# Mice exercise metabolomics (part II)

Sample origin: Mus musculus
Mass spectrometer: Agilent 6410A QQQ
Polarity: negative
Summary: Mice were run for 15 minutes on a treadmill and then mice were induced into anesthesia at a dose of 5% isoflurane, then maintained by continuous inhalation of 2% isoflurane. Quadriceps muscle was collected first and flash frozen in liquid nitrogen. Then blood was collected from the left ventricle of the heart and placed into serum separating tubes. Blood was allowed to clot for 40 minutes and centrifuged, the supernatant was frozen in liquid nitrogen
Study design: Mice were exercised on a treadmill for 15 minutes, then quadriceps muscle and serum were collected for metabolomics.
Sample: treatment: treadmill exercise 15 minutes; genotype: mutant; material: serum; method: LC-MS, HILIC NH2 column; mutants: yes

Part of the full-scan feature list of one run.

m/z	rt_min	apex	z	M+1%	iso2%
1082.611	16.73	5.6e3	-	-	-
121.032	16.75	5.3e3	-	-	-
1190.971	16.75	4.5e3	-	-	-
990.727	16.75	3.7e3	-	-	-
165.023	16.76	5.8e3	-	-	-
1187.281	16.78	6.8e3	-	-	-
1079.363	16.78	6.1e3	-	-	-
207.074	16.78	4.4e3	-	-	-
988.916	16.80	1.4e4	-	-	-
207.071	16.80	4.2e3	-	-	-
1187.381	16.81	5.3e3	-	-	-
1183.381	16.83	2.3e4	-	-	-
1187.173	16.83	8.5e3	-	-	-
985.770	16.85	3.6e4	-	-	-
1187.271	16.85	6.4e3	-	-	-
1183.087	16.86	3.6e4	-	-	-
1183.581	16.86	1.1e4	-	-	-
1193.080	16.91	5.6e3	-	-	-
1193.176	16.91	4.6e3	-	-	-
170.904	17.00	4.1e3	-	-	-
234.912	17.03	6.7e3	-	-	-
352.861	17.18	4.3e3	-	-	-
450.839	17.18	4.2e3	-	-	-
216.930	17.20	9.0e3	-	-	-
174.948	17.21	2.3e4	-	-	-
198.919	17.26	4.0e3	-	-	-
368.836	17.28	8.8e3	-	-	-
564.789	17.31	9.4e3	-	-	-
334.880	17.31	8.7e3	-	-	-
956.975	17.31	4.0e3	-	-	-
314.896	17.33	8.3e3	-	-	-
255.235	17.33	4.0e3	-	-	-
428.857	17.35	1.4e4	-	-	-
214.894	17.35	7.4e3	-	-	-
254.915	17.36	9.8e3	-	-	-
78.961	17.36	6.8e3	-	-	-
176.938	17.38	3.7e4	-	-	-
96.971	17.38	1.4e4	-	-	-
330.881	17.40	3.0e4	-	-	-
466.813	17.40	1.1e4	-	-	-
